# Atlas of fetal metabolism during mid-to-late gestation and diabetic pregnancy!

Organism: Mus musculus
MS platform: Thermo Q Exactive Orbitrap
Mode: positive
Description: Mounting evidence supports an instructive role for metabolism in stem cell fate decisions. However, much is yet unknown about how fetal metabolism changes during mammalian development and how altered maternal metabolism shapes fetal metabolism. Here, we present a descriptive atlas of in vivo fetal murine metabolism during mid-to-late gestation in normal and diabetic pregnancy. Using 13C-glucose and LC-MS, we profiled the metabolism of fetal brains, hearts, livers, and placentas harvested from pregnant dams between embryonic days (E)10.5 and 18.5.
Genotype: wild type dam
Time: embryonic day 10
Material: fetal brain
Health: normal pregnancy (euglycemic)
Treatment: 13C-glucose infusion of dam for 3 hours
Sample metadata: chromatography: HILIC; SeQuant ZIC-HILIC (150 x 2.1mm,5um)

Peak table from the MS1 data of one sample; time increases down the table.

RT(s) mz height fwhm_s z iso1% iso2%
1007 984.7500 6.8e4 16 - - -
1007 630.7843 6.4e4 16 - - -
1007 546.8017 6.1e4 16 - - -
1007 878.7854 5.8e4 13 - - -
1007 556.8515 5.1e4 13 - - -
1007 714.7664 5.0e4 16 - - -
1007 606.8283 4.5e4 13 - - -
1007 922.7476 4.4e4 16 - - -
1007 119.0897 3.4e4 384 - - -
1007 374.8661 3.4e4 16 - - -
1007 776.7655 3.4e4 13 - - -
1007 628.8382 3.3e4 13 - - -
1007 228.9508 2.4e4 40 - - -
1010 144.9461 2.2e5 16 - - -
1010 144.9723 1.1e5 23 - - -
1010 608.8013 9.1e4 19 - - -
1010 916.7398 6.7e4 13 - - -
1010 832.7584 6.5e4 16 - - -
1010 656.8052 4.9e4 22 - - -
1010 358.8531 4.7e4 16 - - -
1010 136.0214 4.4e4 210 - - -
1010 184.9849 4.1e4 16 - - -
1010 645.8147 2.9e4 13 - - -
1010 798.7496 2.8e4 20 - - -
1010 142.0055 2.4e4 51 - - -
1014 580.8118 2.0e5 20 - - -
1014 664.7940 1.6e5 16 - - -
1014 642.8121 1.5e5 20 - - -
1014 224.9121 1.2e5 33 - - -
1014 518.8117 1.2e5 20 - - -
1014 726.7940 1.2e5 16 - - -
1014 748.7762 1.1e5 16 - - -
1014 144.9333 1.1e5 26 - - -
1014 412.8218 1.0e5 23 - - -
1014 456.8118 9.9e4 20 - - -
1014 602.7934 8.4e4 16 - - -
1014 478.7934 6.9e4 23 - - -
1014 686.7759 6.6e4 16 - - -
1014 770.7570 4.8e4 13 - - -
1014 540.7936 4.7e4 17 - - -
1014 810.7768 4.3e4 16 - - -
1014 144.9514 3.7e4 30 - - -
1014 144.9349 3.7e4 26 - - -
1014 376.8888 3.6e4 23 - - -
1014 624.7760 3.4e4 17 - - -
1014 708.7573 3.3e4 16 - - -
1014 582.8101 3.2e4 17 - - -
1014 653.8028 3.2e4 17 - - -
1014 476.8461 2.9e4 20 - - -
1014 498.8285 2.8e4 20 - - -
1014 932.7146 2.8e4 30 - - -
1014 270.8998 2.7e4 23 - - -
1014 854.7391 2.7e4 23 - - -
1014 644.8101 2.6e4 17 - - -
1014 562.7757 2.4e4 17 - - -
1014 232.0400 2.1e4 73 - - -
1017 372.8291 2.2e5 23 - - -
1017 390.8655 2.0e5 26 - - -
1017 496.8297 1.8e5 23 - - -
1017 474.8479 1.7e5 26 - - -
1017 434.8296 1.4e5 23 - - -
1017 284.8756 1.0e5 26 - - -
1017 308.8554 7.7e4 23 - - -
1017 246.8813 6.6e4 23 - - -
1017 160.9235 6.4e4 23 - - -
1017 742.7678 5.9e4 16 - - -
1017 764.7503 5.2e4 26 - - -
1017 184.8935 4.6e4 26 - - -
1017 124.9438 4.4e4 30 - - -
1017 848.7328 4.2e4 26 1 30 -
1017 494.7670 4.1e4 20 - - -
1017 702.7495 4.0e4 23 - - -
1017 472.7856 3.8e4 20 - - -
1017 618.7677 3.6e4 23 - - -
1017 786.7318 3.1e4 23 - - -
1017 184.9887 2.9e4 16 - - -
1017 374.8268 2.8e4 23 - - -
1017 598.7836 2.7e4 16 - - -
1017 212.1299 2.6e4 70 - - -
1017 730.7405 2.3e4 26 - - -
1017 724.7304 2.3e4 23 - - -
1017 200.9256 2.2e4 20 - - -
1017 200.8180 2.2e4 16 - - -
1017 826.7492 2.0e4 20 - - -
1017 662.7310 1.6e4 23 - - -
1017 870.7135 1.6e4 27 - - -
1020 574.8039 1.9e5 23 1 7 22
1020 322.8314 1.9e5 23 - - -
1020 144.9471 1.8e5 26 - - -
1020 80.9543 1.8e5 30 - - -
1020 428.8214 1.6e5 23 - - -
1020 366.8212 1.6e5 23 - - -
1020 596.7859 1.2e5 23 - - -
1020 284.8371 9.9e4 20 - - -
1020 680.7677 8.5e4 23 - - -
1020 388.8028 8.1e4 20 - - -
1020 79.9902 8.0e4 33 - - -
1020 490.8219 7.9e4 20 - - -
1020 512.8038 7.9e4 20 - - -
1020 308.8810 6.1e4 23 - - -
1020 658.7863 5.6e4 23 - - -
1020 450.8035 5.4e4 23 - - -
1020 346.8370 4.9e4 20 - - -
1020 612.7594 4.8e4 17 - - -
1020 324.8295 4.6e4 16 - - -
1020 534.7854 4.2e4 20 - - -
1020 428.7964 4.0e4 23 - - -
1020 140.9173 3.9e4 20 - - -
1020 222.9014 3.8e4 20 - - -
1020 368.8188 3.8e4 20 - - -
1020 430.8193 3.7e4 20 - - -
1020 780.7232 3.6e4 17 - - -
1020 696.7419 3.6e4 17 - - -
1020 392.8633 3.4e4 16 - - -
1020 674.7591 3.2e4 16 - - -
1020 324.8551 3.1e4 17 - - -
1020 78.9487 2.8e4 20 - - -
1020 124.0969 2.4e4 385 - - -
1020 404.7769 2.2e4 13 - - -
1020 682.7665 1.9e4 20 - - -
1020 661.7888 1.9e4 23 - - -
1020 556.7671 1.8e4 27 - - -
1020 672.7798 1.8e4 27 - - -
1020 660.7841 1.8e4 13 - - -
1020 510.7407 1.6e4 13 - - -
1023 344.8392 2.4e5 23 - - -
1023 138.9193 2.3e5 23 - - -
1023 260.8572 2.1e5 20 - - -
1023 178.8732 1.6e5 20 - - -
1023 96.9281 1.3e5 23 - - -
1023 322.8573 1.2e5 20 - - -
1023 144.9226 1.1e5 20 - - -
1023 406.8395 8.8e4 20 - - -
1023 218.8656 8.4e4 20 - - -
1023 298.8129 8.1e4 20 - - -
1023 590.7778 7.2e4 20 - - -
1023 444.7950 4.8e4 20 - - -
1023 360.8130 4.8e4 17 - - -
1023 160.8942 4.7e4 20 - - -
1023 262.8552 4.4e4 20 - - -
1023 382.7952 4.2e4 13 - - -
1023 243.9802 4.0e4 30 - - -
1023 160.8956 3.7e4 13 - - -
1023 864.7062 3.1e4 20 - - -
1023 338.8052 2.9e4 17 - - -
1023 164.8975 2.8e4 23 - - -
1023 276.8310 2.7e4 17 - - -
1023 758.7411 2.7e4 13 - - -
1023 506.7954 2.6e4 13 - - -
1023 160.9534 2.6e4 20 - - -
1023 300.8109 2.5e4 13 - - -
1023 718.7232 2.5e4 17 - - -
1023 528.7775 2.4e4 17 - - -
1023 160.8922 2.1e4 20 - - -
1023 238.8754 2.0e4 17 - - -
1023 500.8681 1.9e4 30 - - -
1023 514.8019 1.7e4 16 - - -
1023 550.7592 1.6e4 13 - - -
1023 203.9553 9.8e3 31 - - -
1027 144.8821 1.1e5 27 - - -
1027 222.9168 2.2e4 30 - - -
1030 112.9799 7.6e4 33 - - -
1030 152.9720 3.9e4 30 - - -
1030 137.9838 2.1e4 41 - - -
1037 695.7932 9.1e3 14 - - -
1051 118.1203 8.1e3 126 - - -
1058 212.0607 4.0e4 83 - - -
1058 612.7593 2.3e4 26 - - -
1058 184.0730 1.0e4 211 - - -
1058 796.6973 9.0e3 18 - - -
1058 734.6972 7.1e3 18 - - -
1058 118.0724 7.0e3 145 - - -
1058 510.7414 6.6e3 18 - - -
1058 634.7415 6.1e3 14 - - -
1058 444.7698 5.5e3 18 - - -
1058 614.7571 5.4e3 15 - - -
1058 279.0925 4.2e3 44 - - -
1062 590.7775 3.0e4 25 - - -
1062 288.0061 2.9e4 66 - - -
1062 444.7951 2.8e4 25 - - -
1062 198.9226 2.4e4 63 - - -
1062 712.7154 1.2e4 22 - - -
1062 528.7771 1.1e4 25 - - -
1062 228.1956 1.1e4 176 - - -
1062 404.7770 9.5e3 22 - - -
1062 446.7932 9.4e3 25 - - -
1062 592.7755 8.7e3 22 - - -
1062 384.7932 7.4e3 18 - - -
1062 118.0527 7.2e3 201 - - -
1062 812.6715 7.0e3 15 - - -
1062 550.7588 6.9e3 18 - - -
1062 750.6693 6.2e3 15 - - -
1062 566.7336 5.4e3 15 - - -
1062 344.8538 5.4e3 29 - - -
1062 167.1065 5.3e3 177 - - -
1062 324.8295 5.3e3 22 - - -
1062 99.0557 4.3e3 116 - - -
1062 730.6875 4.3e3 15 - - -
1062 101.0713 4.3e3 177 - - -
1062 117.0912 4.2e3 237 - - -
